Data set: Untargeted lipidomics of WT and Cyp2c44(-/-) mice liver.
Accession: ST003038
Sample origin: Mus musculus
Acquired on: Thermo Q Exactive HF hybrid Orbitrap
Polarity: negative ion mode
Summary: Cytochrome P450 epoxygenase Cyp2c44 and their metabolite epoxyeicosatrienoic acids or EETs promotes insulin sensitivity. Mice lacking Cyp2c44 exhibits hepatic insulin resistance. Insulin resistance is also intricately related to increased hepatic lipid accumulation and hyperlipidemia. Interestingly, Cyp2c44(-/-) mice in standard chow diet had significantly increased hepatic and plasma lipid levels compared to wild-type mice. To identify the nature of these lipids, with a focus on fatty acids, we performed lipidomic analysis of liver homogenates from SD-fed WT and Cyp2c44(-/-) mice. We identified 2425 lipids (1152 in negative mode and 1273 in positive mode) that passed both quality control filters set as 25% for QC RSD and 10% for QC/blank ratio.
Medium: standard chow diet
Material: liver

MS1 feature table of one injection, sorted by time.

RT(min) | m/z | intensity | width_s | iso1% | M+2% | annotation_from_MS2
1.33 | 316.9484 | 4.3e7 | 8 | 6 | 2 |
1.33 | 248.9606 | 3.7e7 | 9 | 5 | 2 |
1.33 | 384.9360 | 3.3e7 | 8 | 7 | 2 |
1.33 | 452.9233 | 2.9e7 | 8 | 8 | 3 |
1.33 | 520.9105 | 2.3e7 | 8 | 11 | 3 |
1.33 | 588.8976 | 1.9e7 | 8 | 10 | 4 |
1.33 | 656.8850 | 1.3e7 | 8 | 12 | 4 |
1.33 | 724.8731 | 1.0e7 | 8 | 13 | 4 |
1.33 | 792.8609 | 6.8e6 | 6 | 13 | 5 |
1.33 | 604.8716 | 6.2e6 | 8 | 9 | 11 |
1.33 | 672.8591 | 5.2e6 | 8 | 15 | 9 |
1.33 | 740.8472 | 4.8e6 | 8 | 13 | 10 |
1.33 | 860.8483 | 3.9e6 | 8 | 15 | 6 |
1.33 | 808.8348 | 3.5e6 | 8 | 16 | 10 |
1.33 | 306.9199 | 3.2e6 | 8 | 5 | 30 |
1.33 | 374.9071 | 3.0e6 | 8 | 6 | 31 |
1.33 | 442.8944 | 2.8e6 | 8 | 7 | 31 |
1.33 | 510.8816 | 2.8e6 | 8 | 8 | 31 |
1.33 | 578.8689 | 2.4e6 | 8 | 10 | 33 |
1.33 | 876.8223 | 2.2e6 | 8 | 21 | 12 |
1.33 | 928.8361 | 2.1e6 | 6 | 21 | - |
1.33 | 646.8564 | 2.0e6 | 8 | 16 | 35 |
1.33 | 714.8439 | 1.8e6 | 8 | 16 | 30 |
1.34 | 468.8969 | 7.5e6 | 8 | 7 | 8 |
1.34 | 536.8845 | 7.1e6 | 8 | 8 | 9 |
1.34 | 400.9097 | 6.7e6 | 8 | 8 | 8 |
1.34 | 332.9226 | 5.5e6 | 9 | 6 | 6 |
1.34 | 264.9345 | 2.7e6 | 9 | 5 | 8 |
1.34 | 238.9318 | 1.8e6 | 8 | - | - |
1.47 | 257.1034 | 5.0e6 | 9 | 15 | - | C12H17O6-
1.47 | 303.1094 | 3.1e6 | 10 | 15 | - | C13H19O8-
1.47 | 331.1407 | 2.8e6 | 13 | 18 | - | C15H23O8-
1.47 | 329.1615 | 2.1e6 | 11 | 18 | - |
1.47 | 201.0772 | 1.8e6 | 10 | - | - | C9H13O5-
1.49 | 317.1250 | 5.4e6 | 10 | 17 | - | C14H21O8-
1.49 | 239.0929 | 4.1e6 | 8 | 13 | - | C12H15O5-
1.49 | 375.1669 | 3.2e6 | 11 | 18 | - |
1.49 | 347.1356 | 2.6e6 | 8 | 18 | - | C15H23O9-
1.49 | 271.1190 | 2.6e6 | 9 | 15 | - | C13H19O6-
1.49 | 345.1563 | 2.3e6 | 14 | 18 | - | C16H25O8-
1.49 | 315.1460 | 2.1e6 | 10 | 17 | - |
1.49 | 343.1406 | 2.1e6 | 10 | 19 | - |
1.49 | 227.0928 | 1.9e6 | 10 | - | - | C11H15O5-
1.49 | 313.1304 | 1.8e6 | 10 | 15 | - | C15H21O7-
1.49 | 289.1299 | 1.7e6 | 11 | 17 | - |
1.51 | 514.2849 | 8.9e6 | 7 | 32 | 6 |
1.51 | 361.1514 | 3.9e6 | 11 | 17 | - |
1.51 | 359.1720 | 3.2e6 | 11 | 19 | - |
1.51 | 317.1612 | 3.1e6 | 9 | 16 | - |
1.51 | 417.1777 | 2.8e6 | 11 | 23 | - |
1.51 | 373.1512 | 2.6e6 | 10 | 19 | - |
1.51 | 431.1930 | 2.4e6 | 14 | 22 | - | C20H31O10-
1.51 | 319.1405 | 2.3e6 | 9 | 14 | - |
1.51 | 375.2031 | 2.3e6 | 10 | 20 | - |
1.51 | 403.1620 | 2.1e6 | 11 | 20 | - |
1.51 | 391.1984 | 2.1e6 | 11 | 20 | - |
1.51 | 373.1876 | 2.0e6 | 16 | 20 | - |
1.51 | 241.1085 | 1.9e6 | 13 | - | - |
1.51 | 387.1671 | 1.9e6 | 11 | 19 | - |
1.51 | 401.1826 | 1.9e6 | 14 | 19 | - |
1.51 | 357.1565 | 1.9e6 | 13 | 16 | - |
1.51 | 273.1347 | 1.8e6 | 14 | - | - |
1.51 | 475.2192 | 1.8e6 | 15 | 23 | - | C22H35O11-
1.51 | 417.2140 | 1.7e6 | 17 | 21 | - |
1.51 | 301.1301 | 1.7e6 | 11 | - | - |
1.53 | 283.1193 | 3.0e6 | 10 | 15 | - | C14H19O6-
1.53 | 403.1981 | 2.7e6 | 11 | 21 | - |
1.53 | 389.1829 | 2.2e6 | 15 | 20 | - | C18H29O9-
1.53 | 459.2247 | 1.7e6 | 16 | 24 | - | C22H35O10-
1.56 | 213.1136 | 4.1e7 | 7 | 12 | - | C11H17O4-
1.60 | 299.1145 | 2.3e6 | 14 | - | - | C14H19O7-
1.60 | 433.2089 | 1.8e6 | 15 | - | - |
1.62 | 419.1934 | 3.1e6 | 14 | - | - |
1.64 | 447.2246 | 2.0e6 | 15 | 21 | - |
1.66 | 275.1141 | 2.2e6 | 6 | - | - | C12H19O7-
1.68 | 533.3136 | 4.1e6 | 7 | 33 | 12 |
1.74 | 329.2345 | 3.0e6 | 5 | - | - |
1.74 | 391.2135 | 2.5e6 | 6 | 21 | - |
1.76 | 391.1629 | 2.1e6 | 6 | - | - |
1.77 | 498.2909 | 3.2e6 | 5 | 32 | - |
1.81 | 533.3136 | 5.0e6 | 6 | 33 | - |
1.83 | 453.2869 | 1.2e7 | 5 | 29 | - |
1.85 | 329.2345 | 3.2e6 | 7 | 20 | - |
1.93 | 451.2713 | 3.7e6 | 5 | 29 | - | C25H39O7-
2.01 | 253.1451 | 1.8e6 | 5 | - | - | C14H21O4-
2.03 | 461.2042 | 4.2e6 | 5 | 22 | 5 |
2.03 | 311.2241 | 3.4e6 | 5 | 20 | - |
2.03 | 293.1769 | 2.4e6 | 5 | 18 | - |
2.03 | 453.2870 | 2.2e6 | 5 | - | - |
2.03 | 327.2189 | 1.8e6 | 6 | 20 | - |
2.18 | 255.8231 | 2.0e6 | 14 | - | - |
2.18 | 257.8200 | 1.9e6 | 14 | - | - |
2.39 | 239.1296 | 2.9e6 | 13 | 15 | - | C13H19O4-
2.41 | 311.2242 | 1.8e6 | 36 | 19 | - | C18H31O4-
2.55 | 313.2397 | 3.1e6 | 24 | 20 | 2 | C18H33O4-
2.67 | 327.2189 | 2.4e6 | 15 | 19 | 2 | C18H31O5-
2.74 | 361.2396 | 2.7e6 | 14 | 25 | 3 | FA 22:5;O2, C22H34O4 [M-H]-
3.28 | 586.3155 | 2.9e6 | 9 | 33 | 6 | LPC 20:5, C28H48NO7P [M+HCOO]-
3.30 | 568.2685 | 2.7e6 | 9 | 32 | 7 | C28H43NO9P-
3.32 | 295.2288 | 2.3e6 | 10 | 19 | 2 | C18H31O3-
3.41 | 498.2636 | 3.4e6 | 9 | 28 | 5 | LPE 20:5, C25H42NO7P [M-H]-
3.45 | 619.2892 | 3.8e6 | 9 | 32 | 8 | LPI 20:4, C29H49O12P [M-H]-
3.51 | 315.2550 | 4.1e6 | 10 | 20 | 2 |
3.51 | 317.2130 | 2.0e6 | 10 | 21 | 2 |
3.67 | 343.2287 | 8.8e6 | 7 | 24 | 3 |
3.81 | 295.2285 | 2.5e7 | 13 | 20 | 2 | C18H31O3-
3.83 | 432.2218 | 6.4e6 | 7 | 29 | 3 | C24H34NO4S-
3.85 | 343.2284 | 8.0e6 | 18 | 24 | 3 |
3.90 | 293.2128 | 7.2e6 | 13 | 20 | - | C18H29O3-
3.90 | 319.2284 | 4.5e6 | 7 | 24 | 2 |
3.92 | 311.2236 | 7.8e6 | 13 | 20 | 2 | C18H31O4-
3.96 | 612.3304 | 1.3e8 | 7 | 35 | 8 | LPC 22:6, C30H50NO7P [M+HCOO]-
3.96 | 1179.6637 | 4.4e6 | 6 | 70 | 26 |
4.06 | 386.2376 | 5.2e6 | 6 | 21 | 4 |
4.07 | 524.2785 | 2.2e8 | 7 | 30 | 6 |
4.07 | 1049.5645 | 1.0e7 | 6 | 61 | 21 |
4.11 | 538.3149 | 5.4e6 | 8 | 27 | 7 |
4.13 | 1067.6112 | 3.1e6 | 5 | 65 | 22 |
4.15 | 588.3305 | 6.6e7 | 7 | 33 | 7 |
4.17 | 612.3302 | 3.9e7 | 6 | 34 | 7 |
4.17 | 293.2126 | 2.0e6 | 8 | 21 | - |
4.19 | 311.2235 | 3.2e6 | 7 | 20 | - | C18H31O4-
4.19 | 355.2859 | 2.1e6 | 8 | 22 | - | C21H39O4-
4.23 | 345.2440 | 2.2e6 | 14 | 26 | - |
4.25 | 564.3303 | 1.2e8 | 6 | 30 | 6 | LPC 18:2, C26H50NO7P [M+HCOO]-
4.25 | 319.2283 | 7.4e6 | 7 | 24 | 2 |
4.25 | 297.2440 | 6.8e6 | 8 | 19 | 2 | C18H33O3-
4.25 | 450.2630 | 5.6e6 | 7 | 23 | 4 |
4.25 | 1083.6636 | 3.5e6 | 5 | 60 | 20 |
4.27 | 1043.6115 | 3.2e6 | 6 | 59 | 21 |
4.27 | 1019.6116 | 2.6e6 | 6 | 57 | 19 |
4.29 | 524.2784 | 8.5e7 | 7 | 30 | 6 |
4.29 | 500.2788 | 7.3e7 | 7 | 28 | 5 |
4.30 | 1025.5646 | 2.0e6 | 6 | 63 | 22 |
4.36 | 614.3460 | 7.0e6 | 6 | 35 | 7 | LPC 22:5, C30H52NO7P [M+HCOO]-
4.38 | 588.3306 | 2.0e7 | 6 | 32 | 7 | LPC 20:4, C28H50NO7P [M+HCOO]-
4.40 | 476.2787 | 3.5e7 | 7 | 26 | 4 |
4.50 | 500.2790 | 2.6e7 | 6 | 28 | 5 |
4.50 | 526.2944 | 8.5e6 | 6 | 29 | 5 | LPE 22:5, C27H46NO7P [M-H]-
4.52 | 564.3306 | 5.0e7 | 6 | 30 | 6 | LPC 18:2, C26H50NO7P [M+HCOO]-
4.56 | 367.2859 | 2.5e6 | 6 | 25 | - | C22H39O4-
4.58 | 526.3154 | 4.7e6 | 6 | 28 | 5 |
4.60 | 614.3466 | 2.0e6 | 6 | 34 | - | LPC 22:5, C30H52NO7P [M+HCOO]-
4.62 | 297.2444 | 2.8e6 | 8 | 19 | - | C18H33O3-
4.62 | 313.2396 | 2.4e6 | 6 | 20 | - |
4.66 | 476.2789 | 2.2e7 | 6 | 26 | 4 |
4.68 | 456.3339 | 1.8e6 | 6 | 28 | 5 |
4.70 | 343.2286 | 3.8e6 | 6 | 25 | - |
4.72 | 590.3466 | 2.1e7 | 6 | 33 | 7 |
4.72 | 526.2946 | 2.3e6 | 6 | 31 | 6 |
4.77 | 614.3469 | 3.1e6 | 5 | 35 | 7 | LPC 22:5, C30H52NO7P [M+HCOO]-
4.84 | 269.2127 | 1.8e6 | 6 | 17 | - | C16H29O3-
4.86 | 502.2952 | 7.6e6 | 6 | 29 | 5 | LPE 20:3, C25H46NO7P [M-H]-
4.90 | 506.2893 | 2.1e6 | 6 | 28 | - | C24H45NO8P-
4.92 | 526.2948 | 4.0e6 | 5 | 30 | 5 | LPE 22:5, C27H46NO7P [M-H]-
4.94 | 590.3465 | 5.9e6 | 6 | 31 | 7 | LPC 20:3, C28H52NO7P [M+HCOO]-
4.98 | 540.3313 | 4.1e7 | 6 | 29 | 5 |
5.00 | 388.2535 | 3.9e6 | 6 | 23 | - |
5.06 | 502.2950 | 3.5e6 | 6 | 25 | 5 | LPE 20:3, C25H46NO7P [M-H]-
5.06 | 425.3282 | 2.8e6 | 13 | 27 | - | C25H45O5-
5.14 | 452.2791 | 1.4e7 | 6 | 24 | 4 |
5.14 | 397.3330 | 2.0e6 | 7 | 25 | - | C24H45O4-
5.19 | 566.3463 | 5.8e7 | 5 | 30 | 6 |
5.19 | 295.2285 | 1.2e7 | 5 | 20 | - | C18H31O3-
5.21 | 1061.6797 | 4.2e6 | 6 | 57 | 18 |
5.25 | 540.3311 | 5.0e8 | 7 | 28 | 5 |
5.25 | 1035.6639 | 5.6e7 | 6 | 56 | 18 |
5.25 | 1530.9961 | 7.5e6 | 6 | 83 | 39 |
5.25 | 480.3099 | 5.5e6 | 6 | 25 | 5 | C23H47NO7P-
5.25 | 540.0961 | 1.9e6 | 8 | 27 | - |
5.25 | 608.3183 | 1.8e6 | 9 | 37 | - |
5.29 | 473.2829 | 1.3e7 | 7 | 32 | 6 |
5.29 | 528.3107 | 1.9e6 | 6 | 24 | 109 | LPE 22:4, C27H48NO7P [M-H]-
5.31 | 345.2440 | 2.0e6 | 5 | - | - | C22H33O3-
5.33 | 339.2909 | 6.7e6 | 6 | 22 | - |
5.33 | 624.3518 | 5.8e6 | 6 | 35 | 8 |
5.33 | 275.2019 | 3.5e6 | 5 | 17 | - |
5.34 | 478.2941 | 1.2e7 | 6 | 28 | - | LPE 18:1, C23H46NO7P [M-H]-
5.37 | 947.6113 | 1.8e6 | 5 | 47 | - |
5.38 | 452.2787 | 3.1e8 | 6 | 24 | 4 |
5.38 | 905.5648 | 2.3e7 | 6 | 46 | 13 | C42H87N2O14P2-
5.38 | 1358.8495 | 1.8e6 | 3 | 70 | - |
5.40 | 573.3897 | 1.6e7 | 6 | 29 | 6 |
5.40 | 397.3328 | 3.1e6 | 8 | 26 | - | C24H45O4-
5.40 | 980.6708 | 2.0e6 | 4 | 49 | - |
5.42 | 973.6269 | 5.8e6 | 6 | 60 | 16 |
5.42 | 458.3486 | 2.1e6 | 5 | 28 | - |
5.44 | 566.3462 | 8.5e7 | 6 | 30 | 6 | LPC 18:1, C26H52NO7P [M+HCOO]-
5.44 | 592.3617 | 2.9e6 | 5 | 30 | - | LPC 20:2, C28H54NO7P [M+HCOO]-
5.44 | 638.3674 | 2.0e6 | 8 | 36 | 8 |
5.46 | 369.3015 | 3.7e6 | 5 | 26 | - | C22H41O4-
5.46 | 295.2284 | 3.3e6 | 6 | 20 | - | C18H31O3-
5.46 | 447.2763 | 2.5e6 | 5 | 26 | - |
5.48 | 536.2999 | 6.8e6 | 7 | 27 | 5 |
5.48 | 624.3519 | 2.8e6 | 6 | 32 | - |
5.48 | 437.2678 | 1.9e6 | 6 | 22 | - | C21H42O7P-
5.54 | 485.3373 | 6.3e6 | 5 | 25 | 4 |
5.54 | 411.3487 | 4.3e6 | 5 | 27 | - |
5.54 | 350.2708 | 2.1e6 | 5 | - | - |
5.54 | 363.2316 | 1.9e6 | 4 | - | - |
